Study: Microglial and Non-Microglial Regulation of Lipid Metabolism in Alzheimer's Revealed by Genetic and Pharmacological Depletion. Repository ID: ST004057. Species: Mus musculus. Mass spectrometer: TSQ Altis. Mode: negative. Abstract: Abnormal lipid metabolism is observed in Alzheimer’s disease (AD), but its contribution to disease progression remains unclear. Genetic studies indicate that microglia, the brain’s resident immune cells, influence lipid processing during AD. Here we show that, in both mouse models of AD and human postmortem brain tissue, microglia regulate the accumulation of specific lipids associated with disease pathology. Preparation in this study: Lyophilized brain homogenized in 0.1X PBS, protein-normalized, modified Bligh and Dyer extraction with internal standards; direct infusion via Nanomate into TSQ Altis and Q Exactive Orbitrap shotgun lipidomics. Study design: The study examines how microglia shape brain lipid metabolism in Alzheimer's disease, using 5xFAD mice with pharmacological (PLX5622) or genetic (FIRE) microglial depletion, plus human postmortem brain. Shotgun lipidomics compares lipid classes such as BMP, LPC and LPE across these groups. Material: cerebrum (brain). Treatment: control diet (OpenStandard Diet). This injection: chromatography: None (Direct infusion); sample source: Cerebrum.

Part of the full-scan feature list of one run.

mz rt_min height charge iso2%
652.8 0.86 3.8e4 - -
990.1 0.86 3.7e4 - -
953.7 0.86 3.6e4 - -
973.4 0.86 3.2e4 - -
986.7 0.86 3.2e4 - -
998.2 0.86 3.2e4 1 -
983.3 0.86 3.0e4 - -
993.6 0.86 2.4e4 - -
756.5 0.87 8.9e4 - -
682.0 0.87 7.4e4 - -
718.9 0.87 6.0e4 - -
646.1 0.87 5.8e4 - -
723.9 0.87 5.4e4 - -
626.4 0.87 4.9e4 - -
905.3 0.87 2.9e4 - -
673.0 0.88 7.0e4 - -
868.5 0.88 4.5e4 - -
922.8 0.88 4.0e4 1 -
911.6 0.88 3.7e4 - -
913.5 0.88 3.3e4 - -
714.8 0.90 5.6e4 - -
799.0 0.90 4.7e4 - -
937.0 0.90 3.9e4 - -
935.1 0.90 2.7e4 - -
811.8 0.91 5.1e4 - -
949.7 0.91 3.8e4 - -
606.7 0.92 4.7e4 - -
915.2 0.92 3.1e4 - -
955.1 0.92 2.1e4 - -
826.5 0.94 4.9e4 - -
900.9 0.94 3.9e4 - -
873.4 0.95 3.4e4 - -
921.9 0.95 3.1e4 - -
